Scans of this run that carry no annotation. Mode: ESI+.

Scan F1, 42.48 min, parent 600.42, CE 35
#m/z (Th) | rel_int
203.19 | 6
207.18 | 7
209.25 | 8
221.13 | 27
222.20 | 7
223.17 | 6
233.19 | 7
237.17 | 7
247.18 | 6
261.27 | 5
281.18 | 9
285.27 | 5
286.35 | 5
287.25 | 6
289.14 | 4
299.24 | 7
321.23 | 5
359.29 | 7
364.19 | 8
365.23 | 7
373.30 | 6
377.29 | 9
378.33 | 5
391.33 | 6
392.34 | 5
417.34 | 5
441.24 | 9
442.29 | 7
490.35 | 6
493.37 | 5
507.35 | 95
508.42 | 100
563.42 | 11
564.38 | 11
581.39 | 76
582.41 | 66

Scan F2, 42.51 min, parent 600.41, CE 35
#m/z (Th) | rel_int
197.28 | 4
203.09 | 5
207.19 | 8
209.18 | 7
221.20 | 22
222.23 | 8
233.22 | 8
235.25 | 4
237.26 | 5
247.23 | 5
273.33 | 4
281.18 | 8
282.24 | 4
287.33 | 6
299.14 | 8
300.29 | 4
359.28 | 6
360.29 | 4
364.23 | 5
365.28 | 7
373.35 | 5
377.20 | 9
378.33 | 5
391.32 | 7
441.28 | 7
442.40 | 6
490.31 | 6
493.34 | 4
494.38 | 5
507.35 | 77
508.35 | 100
525.42 | 4
563.39 | 10
564.39 | 10
581.42 | 61
582.41 | 65

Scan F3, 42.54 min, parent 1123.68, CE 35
#m/z (Th) | rel_int
863.44 | 3
994.55 | 7
1037.64 | 4
1065.63 | 100
1066.66 | 3
1095.60 | 4
1105.67 | 24

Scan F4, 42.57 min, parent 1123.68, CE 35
#m/z (Th) | rel_int
863.52 | 2
898.52 | 2
994.57 | 8
1037.64 | 4
1065.63 | 100
1066.59 | 3
1095.63 | 4
1105.65 | 24

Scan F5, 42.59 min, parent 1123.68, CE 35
#m/z (Th) | rel_int
994.60 | 8
1037.63 | 3
1065.62 | 100
1066.72 | 3
1095.66 | 3
1105.69 | 24

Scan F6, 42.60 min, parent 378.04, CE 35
#m/z (Th) | rel_int
309.99 | 100

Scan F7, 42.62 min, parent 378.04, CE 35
#m/z (Th) | rel_int
309.97 | 100

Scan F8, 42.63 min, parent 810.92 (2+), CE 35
#m/z (Th) | rel_int
308.25 | 3
456.22 | 2
665.77 | 6
666.49 | 7
680.06 | 52
680.97 | 7
683.31 | 3
722.59 | 13
723.44 | 2
727.65 | 5
736.60 | 100
737.44 | 8
788.10 | 20
793.20 | 10
794.04 | 3
801.78 | 4
994.43 | 5
1065.45 | 7
1066.48 | 5
1164.48 | 17
1165.50 | 10
1221.56 | 7
1222.55 | 5

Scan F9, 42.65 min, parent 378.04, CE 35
#m/z (Th) | rel_int
309.95 | 100

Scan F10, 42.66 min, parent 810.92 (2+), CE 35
#m/z (Th) | rel_int
308.29 | 4
421.31 | 2
439.22 | 2
456.26 | 3
538.24 | 3
609.20 | 2
665.80 | 14
666.48 | 10
671.15 | 2
680.06 | 89
680.96 | 6
722.39 | 13
723.11 | 14
727.37 | 3
728.08 | 7
736.38 | 100
737.00 | 71
780.37 | 3
788.14 | 31
789.03 | 4
792.83 | 5
793.62 | 14
801.59 | 6
994.43 | 7
995.45 | 3
1065.44 | 13
1066.40 | 7
1164.51 | 27
1165.54 | 17
1166.57 | 3
1221.55 | 11
1222.60 | 8
1223.64 | 3

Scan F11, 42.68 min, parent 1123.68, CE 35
#m/z (Th) | rel_int
863.49 | 3
898.62 | 2
994.58 | 7
1037.66 | 4
1065.60 | 100
1066.61 | 3
1095.63 | 4
1105.63 | 24

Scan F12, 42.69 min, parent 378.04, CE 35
#m/z (Th) | rel_int
309.99 | 100

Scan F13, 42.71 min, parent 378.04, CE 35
#m/z (Th) | rel_int
309.98 | 100

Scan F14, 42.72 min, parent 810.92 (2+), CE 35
#m/z (Th) | rel_int
308.20 | 2
666.10 | 12
679.86 | 31
680.50 | 24
722.42 | 8
723.03 | 7
727.75 | 4
736.58 | 100
737.45 | 7
788.10 | 18
792.82 | 3
793.63 | 7
801.61 | 3
994.45 | 4
995.60 | 2
1065.48 | 9
1066.54 | 4
1164.50 | 16
1165.51 | 9
1221.56 | 7
1222.57 | 4

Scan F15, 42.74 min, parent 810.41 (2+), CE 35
#m/z (Th) | rel_int
308.16 | 2
456.25 | 2
665.78 | 8
666.50 | 8
680.06 | 54
680.91 | 5
722.40 | 7
723.12 | 8
727.69 | 5
736.56 | 100
737.46 | 9
788.13 | 22
793.24 | 8
793.98 | 3
801.71 | 4
994.42 | 4
1065.52 | 8
1066.46 | 5
1164.57 | 18
1165.56 | 10
1221.57 | 8
1222.60 | 5

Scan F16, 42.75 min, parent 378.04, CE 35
#m/z (Th) | rel_int
309.97 | 100

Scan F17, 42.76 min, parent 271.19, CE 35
#m/z (Th) | rel_int
90.94 | 35
139.04 | 42
153.01 | 21
166.31 | 22
169.07 | 21
173.32 | 27
178.15 | 76
206.14 | 22
212.27 | 16
213.19 | 43
229.19 | 34
243.24 | 93
253.17 | 100
254.32 | 55

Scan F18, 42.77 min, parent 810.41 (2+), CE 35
#m/z (Th) | rel_int
308.15 | 2
666.09 | 14
671.37 | 2
680.07 | 48
680.96 | 3
722.41 | 7
723.02 | 7
727.72 | 5
736.64 | 100
787.87 | 11
788.55 | 9
792.76 | 3
793.60 | 8
801.73 | 3
994.41 | 4
995.49 | 2
1065.48 | 8
1066.48 | 4
1164.53 | 16
1165.57 | 8
1221.59 | 6
1222.61 | 4

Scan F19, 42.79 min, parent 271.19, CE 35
#m/z (Th) | rel_int
89.04 | 8
134.97 | 21
139.35 | 10
145.09 | 11
149.01 | 14
159.25 | 12
173.08 | 12
194.99 | 34
206.07 | 15
215.25 | 30
216.06 | 7
227.25 | 11
229.31 | 21
229.99 | 13
240.06 | 13
243.05 | 29
248.15 | 19
253.06 | 100

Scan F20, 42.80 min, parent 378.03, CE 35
#m/z (Th) | rel_int
309.97 | 100

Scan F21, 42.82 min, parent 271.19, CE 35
#m/z (Th) | rel_int
139.23 | 42
161.40 | 24
164.06 | 18
197.09 | 32
198.08 | 68
201.21 | 15
205.08 | 100
207.16 | 16
213.17 | 41
215.39 | 30
217.06 | 21
227.36 | 29
228.09 | 30
229.30 | 48
230.15 | 46
239.34 | 30
242.66 | 49
244.17 | 79
252.98 | 91

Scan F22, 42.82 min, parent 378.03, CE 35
#m/z (Th) | rel_int
309.94 | 100

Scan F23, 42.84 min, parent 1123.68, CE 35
#m/z (Th) | rel_int
863.50 | 2
994.58 | 7
1037.62 | 4
1065.61 | 100
1066.58 | 3
1095.65 | 4
1105.63 | 25

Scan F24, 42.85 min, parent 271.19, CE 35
#m/z (Th) | rel_int
121.09 | 17
125.16 | 11
153.15 | 25
158.03 | 19
165.18 | 73
189.10 | 31
203.00 | 15
211.15 | 22
212.20 | 23
213.28 | 100
225.06 | 64
230.03 | 55
235.18 | 57
241.21 | 32
253.40 | 83

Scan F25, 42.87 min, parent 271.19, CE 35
#m/z (Th) | rel_int
77.08 | 16
95.09 | 11
108.94 | 24
121.30 | 9
139.02 | 41
144.18 | 13
152.93 | 45
157.18 | 25
159.23 | 16
165.09 | 23
167.08 | 25
179.22 | 12
187.15 | 51
189.28 | 9
197.02 | 22
205.81 | 8
207.30 | 29
209.06 | 15
211.14 | 18
212.94 | 15
215.18 | 71
221.12 | 15
223.26 | 21
225.20 | 41
228.05 | 13
229.14 | 25
231.28 | 36
239.26 | 46
241.97 | 15
243.20 | 90
252.92 | 100
253.98 | 10
256.24 | 17
261.65 | 11

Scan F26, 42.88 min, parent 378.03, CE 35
#m/z (Th) | rel_int
309.97 | 100

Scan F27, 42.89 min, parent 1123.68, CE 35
#m/z (Th) | rel_int
863.40 | 3
994.58 | 7
1037.61 | 4
1065.57 | 100
1066.61 | 3
1095.64 | 3
1105.64 | 24

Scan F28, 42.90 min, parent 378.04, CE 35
#m/z (Th) | rel_int
309.97 | 100

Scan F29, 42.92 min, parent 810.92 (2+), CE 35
#m/z (Th) | rel_int
666.06 | 14
679.82 | 28
680.45 | 25
722.64 | 15
727.68 | 4
736.58 | 100
737.49 | 7
787.84 | 10
788.64 | 10
793.20 | 7
794.08 | 3
801.61 | 4
994.45 | 5
1065.48 | 7
1066.49 | 4
1164.48 | 17
1165.51 | 9
1221.55 | 7
1222.59 | 5

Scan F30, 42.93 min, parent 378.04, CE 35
#m/z (Th) | rel_int
309.99 | 100

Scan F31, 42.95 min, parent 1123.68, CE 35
#m/z (Th) | rel_int
863.41 | 3
994.58 | 8
1037.64 | 4
1065.61 | 100
1066.54 | 4
1095.60 | 4
1105.63 | 24

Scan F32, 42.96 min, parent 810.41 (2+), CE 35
#m/z (Th) | rel_int
308.22 | 4
439.20 | 3
456.17 | 3
538.25 | 3
555.26 | 2
665.89 | 15
666.52 | 10
671.25 | 3
679.86 | 57
680.48 | 37
681.57 | 2
722.38 | 11
723.07 | 13
727.73 | 7
736.38 | 100
736.99 | 71
787.95 | 21
788.56 | 13
793.18 | 13
793.98 | 5
801.72 | 6
994.43 | 6
995.44 | 4
1065.50 | 13
1066.54 | 6
1164.54 | 31
1165.59 | 15
1166.68 | 3
1221.54 | 11
1222.56 | 7
1358.58 | 2

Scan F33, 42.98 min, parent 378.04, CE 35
#m/z (Th) | rel_int
309.97 | 100

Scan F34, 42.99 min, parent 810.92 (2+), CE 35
#m/z (Th) | rel_int
308.28 | 4
421.26 | 3
439.26 | 3
456.35 | 3
538.33 | 3
555.36 | 2
666.11 | 22
666.99 | 3
671.19 | 2
680.08 | 80
681.01 | 7
682.28 | 2
722.45 | 15
723.10 | 9
727.78 | 7
728.57 | 2
736.41 | 100
737.01 | 69
764.11 | 2
780.38 | 2
788.12 | 27
788.93 | 2
792.88 | 6
793.75 | 11
801.61 | 4
994.46 | 7
995.42 | 3
1065.47 | 12
1066.48 | 7
1136.63 | 3
1164.51 | 26
1165.58 | 16
1166.54 | 2
1221.58 | 12
1222.61 | 8

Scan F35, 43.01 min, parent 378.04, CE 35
#m/z (Th) | rel_int
309.97 | 100

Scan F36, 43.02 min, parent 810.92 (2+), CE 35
#m/z (Th) | rel_int
308.29 | 4
439.18 | 3
456.22 | 2
538.33 | 3
555.29 | 2
665.82 | 15
666.51 | 10
671.05 | 2
679.78 | 49
680.48 | 45
722.37 | 13
723.02 | 13
727.67 | 7
728.50 | 3
736.34 | 100
737.00 | 75
788.12 | 30
789.08 | 2
792.77 | 4
793.52 | 14
801.71 | 5
994.42 | 6
995.43 | 3
1065.49 | 12
1066.51 | 7
1164.55 | 29
1165.57 | 14
1166.58 | 3
1221.57 | 13
1222.58 | 7

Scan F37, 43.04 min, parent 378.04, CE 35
#m/z (Th) | rel_int
310.00 | 100

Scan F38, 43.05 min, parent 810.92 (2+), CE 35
#m/z (Th) | rel_int
308.18 | 4
439.16 | 3
456.29 | 3
538.33 | 3
555.22 | 2
626.27 | 2
665.92 | 14
666.67 | 6
679.87 | 53
680.51 | 32
722.59 | 21
723.46 | 2
728.12 | 7
736.37 | 100
736.99 | 66
780.20 | 3
788.10 | 30
788.99 | 3
792.81 | 7
793.55 | 11
801.75 | 6
994.47 | 7
995.48 | 3
1065.51 | 12
1066.53 | 4
1164.55 | 28
1165.58 | 13
1166.52 | 3
1221.55 | 13
1222.63 | 6

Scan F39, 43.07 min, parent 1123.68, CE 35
#m/z (Th) | rel_int
863.46 | 3
994.59 | 7
1037.61 | 4
1065.61 | 100
1066.61 | 3
1095.66 | 4
1105.66 | 24

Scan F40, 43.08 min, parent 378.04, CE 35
#m/z (Th) | rel_int
309.95 | 100

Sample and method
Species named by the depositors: Eucalyptus camaldulensis
Mass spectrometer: LTQ-FT (Thermo Fisher Scientific)
Sample: tissue: leaf; organism: Eucalyptus camaldulensis; isolate: KDRI2022_SE32_EC0001
Project: Eucalyptus camaldulensis leaf metabolite analysis
Accession: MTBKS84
